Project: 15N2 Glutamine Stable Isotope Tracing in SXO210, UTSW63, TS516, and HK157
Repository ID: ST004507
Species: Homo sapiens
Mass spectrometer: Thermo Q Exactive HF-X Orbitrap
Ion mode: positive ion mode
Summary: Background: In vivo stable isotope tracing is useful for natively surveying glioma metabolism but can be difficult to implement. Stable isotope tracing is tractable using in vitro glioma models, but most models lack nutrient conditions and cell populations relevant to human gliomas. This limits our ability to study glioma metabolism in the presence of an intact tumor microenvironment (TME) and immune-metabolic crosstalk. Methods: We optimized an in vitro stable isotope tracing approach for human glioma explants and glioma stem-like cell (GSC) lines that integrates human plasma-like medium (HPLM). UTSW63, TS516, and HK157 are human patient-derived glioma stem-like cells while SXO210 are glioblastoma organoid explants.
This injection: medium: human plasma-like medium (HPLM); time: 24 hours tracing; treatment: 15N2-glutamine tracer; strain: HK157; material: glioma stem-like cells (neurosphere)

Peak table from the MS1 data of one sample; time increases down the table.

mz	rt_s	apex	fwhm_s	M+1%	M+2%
156.113	702	2.1e4	7	-	-
331.943	703	2.3e4	12	-	-
250.037	703	2.3e4	20	-	-
445.134	703	2.0e4	19	-	-
136.061	705	1.6e5	41	-	-
162.034	706	2.2e5	50	-	-
375.007	706	5.6e4	52	-	-
178.035	706	2.3e4	21	-	-
334.910	706	2.3e4	19	-	-
120.966	706	2.3e4	28	-	-
388.991	707	2.4e4	11	-	-
179.990	707	2.4e4	18	-	-
668.813	707	2.4e4	16	-	-
306.857	707	2.3e4	11	-	-
184.073	707	2.1e4	15	-	-
139.050	708	2.7e4	20	-	-
121.101	708	2.5e4	8	-	-
135.101	708	2.4e4	19	-	-
455.813	708	2.3e4	5	-	-
118.088	709	2.3e4	11	-	-
536.858	709	2.2e4	6	-	-
270.953	711	2.5e4	8	-	-
89.072	711	2.0e4	7	-	-
235.080	712	2.3e4	98	-	-
233.967	712	2.3e4	13	-	-
234.917	713	2.8e4	34	-	-
134.094	713	2.8e4	19	-	-
276.195	713	2.8e4	13	-	-
299.942	713	2.5e4	14	-	-
246.889	713	2.3e4	8	-	-
386.152	713	2.1e4	11	-	-
115.086	714	8.8e4	27	-	-
420.831	714	2.3e4	8	-	-
706.768	714	2.1e4	13	-	-
117.074	715	3.2e4	22	-	-
134.100	715	3.0e4	9	-	-
138.066	715	2.2e4	18	-	-
127.086	715	2.1e4	13	-	-
210.121	715	2.1e4	19	-	-
139.111	716	4.1e4	20	-	-
236.997	716	2.6e4	8	-	-
83.061	718	3.8e4	20	-	-
89.055	718	2.5e4	68	-	-
90.074	719	4.8e4	5	-	-
184.144	719	4.8e4	28	-	-
114.893	719	2.6e4	18	-	-
122.088	719	2.5e4	46	-	-
365.206	720	2.5e4	69	-	-
270.953	721	2.5e4	11	-	-
118.062	721	2.5e4	166	-	-
149.059	721	2.4e4	26	-	-
196.877	721	2.1e4	5	-	-
164.920	722	2.3e4	9	-	-
454.856	722	2.3e4	11	-	-
526.811	723	2.4e4	50	-	-
690.794	723	2.3e4	7	-	-
139.050	723	2.3e4	21	-	-
313.112	723	2.2e4	27	-	-
118.064	725	3.0e4	36	-	-
121.101	725	2.7e4	62	-	-
85.076	725	2.4e4	22	-	-
122.057	726	4.9e4	14	-	-
240.883	727	4.2e4	19	-	-
456.816	727	3.1e4	18	-	-
432.084	727	2.9e4	30	-	-
297.099	727	2.4e4	7	-	-
216.836	728	2.9e4	34	-	-
412.887	728	2.9e4	8	-	-
316.954	728	2.3e4	13	-	-
162.906	729	8.2e4	19	-	-
207.158	729	3.0e4	44	-	-
194.854	729	2.8e4	12	-	-
113.059	729	2.3e4	6	-	-
240.854	729	2.3e4	9	-	-
379.873	729	2.2e4	12	-	-
276.195	730	2.5e4	18	-	-
184.888	732	5.1e4	16	-	-
256.857	732	2.9e4	21	-	-
89.072	732	2.5e4	16	-	-
178.880	733	4.0e4	18	-	-
322.076	733	3.1e4	19	-	-
148.060	733	2.3e4	13	-	-
472.790	734	2.9e4	21	-	-
299.942	734	2.7e4	20	-	-
118.110	734	2.1e4	34	-	-
512.783	735	2.7e4	33	-	-
281.037	735	2.3e4	18	-	-
200.862	736	6.5e4	22	-	-
120.065	736	2.8e4	36	-	-
420.831	736	2.6e4	42	-	-
246.889	736	2.3e4	7	-	-
370.121	736	2.2e4	11	-	-
241.091	736	2.1e4	9	-	-
114.073	737	1.9e5	336	-	-
85.051	737	2.5e4	29	-	-
151.115	737	2.2e4	21	-	-
209.012	737	2.2e4	30	-	-
331.943	739	2.7e4	8	-	-
222.984	739	2.5e4	64	-	-
159.112	740	3.1e4	61	-	-
250.038	740	2.3e4	12	-	-
281.050	740	2.1e4	28	-	-
438.839	741	8.6e4	60	-	-
190.071	741	3.7e4	8	-	-
252.048	741	2.6e4	23	-	-
454.867	741	2.3e4	34	-	-
178.035	741	2.2e4	11	-	-
802.755	741	2.2e4	9	-	-
139.061	742	4.3e4	37	-	-
299.923	742	3.2e4	19	-	-
169.133	742	3.1e4	28	-	-
151.096	742	2.2e4	55	-	-
274.943	742	2.2e4	13	-	-
297.081	743	4.3e4	22	-	-
150.026	743	4.0e4	21	-	-
412.887	743	2.8e4	23	-	-
224.127	743	2.7e4	6	-	-
477.872	743	2.5e4	18	-	-
300.860	743	2.3e4	55	-	-
218.936	743	2.3e4	11	-	-
220.925	743	2.1e4	23	-	-
440.836	743	2.0e4	7	-	-
290.883	746	3.0e4	98	-	-
224.062	746	2.8e4	15	-	-
107.085	746	2.6e4	53	-	-
438.883	746	2.2e4	22	-	-
454.857	746	2.1e4	19	-	-
166.086	747	3.3e4	30	-	-
160.096	747	2.9e4	58	-	-
810.740	747	2.7e4	34	-	-
110.071	747	2.5e4	55	-	-
265.007	747	2.0e4	11	-	-
299.060	748	3.3e4	30	-	-
89.079	748	2.1e4	16	-	-
136.061	749	1.6e5	34	-	-
130.049	749	9.1e4	32	-	-
72.081	749	3.6e4	65	-	-
105.074	749	2.4e4	14	-	-
74.060	750	9.6e4	23	-	-
316.954	750	3.7e4	9	-	-
110.060	750	3.5e4	12	-	-
330.072	750	2.9e4	42	-	-
118.065	750	2.6e4	9	-	-
422.863	750	2.4e4	8	-	-
145.008	751	3.0e4	8	-	-
336.943	751	2.7e4	36	-	-
542.814	751	2.6e4	13	-	-
139.988	751	2.3e4	18	-	-
480.850	751	2.2e4	9	-	-
334.910	753	3.1e4	54	-	-
194.102	753	3.0e4	64	-	-
393.907	753	2.2e4	58	-	-
167.048	754	2.3e4	23	-	-
574.761	754	2.2e4	12	-	-
445.134	754	2.1e4	7	-	-
213.123	754	2.1e4	22	-	-
219.026	755	4.3e4	49	-	-
418.891	755	2.6e4	33	-	-
510.837	755	2.6e4	46	-	-
299.923	755	2.6e4	14	-	-
802.754	755	2.3e4	8	-	-
90.074	756	5.6e4	36	-	-
169.133	756	3.2e4	13	-	-
158.165	756	2.7e4	22	-	-
476.795	756	2.7e4	40	-	-
85.076	756	2.6e4	16	-	-
96.927	756	2.5e4	20	-	-
404.175	757	3.0e4	44	-	-
235.080	757	2.4e4	9	-	-
194.997	757	2.3e4	16	-	-
117.065	758	4.1e4	61	-	-
147.076	758	4.0e4	42	-	-
195.122	761	3.7e4	7	-	-
122.085	761	3.5e4	15	-	-
352.935	761	2.8e4	32	-	-
494.849	761	2.6e4	15	-	-
139.050	761	2.5e4	23	-	-
313.112	761	2.5e4	13	-	-
240.995	761	2.4e4	19	-	-
222.054	761	2.1e4	12	-	-
110.071	761	2.1e4	11	-	-
526.811	762	3.3e4	32	-	-
171.131	762	3.3e4	33	-	-
512.841	762	3.2e4	11	-	-
157.097	762	2.7e4	21	-	-
300.940	762	2.6e4	44	-	-
85.051	762	2.6e4	32	-	-
690.793	762	2.5e4	34	-	-
167.048	762	2.1e4	9	-	-
151.115	762	2.0e4	19	-	-
204.097	764	3.1e4	20	-	-
239.105	764	3.0e4	13	-	-
422.863	765	2.6e4	12	-	-
189.073	767	1.5e5	218	-	-
246.180	767	7.2e4	23	-	-
232.061	767	4.7e4	30	-	-
228.195	767	3.8e4	32	-	-
110.060	767	3.0e4	9	-	-
588.799	767	2.3e4	40	-	-
388.225	767	2.2e4	14	-	-
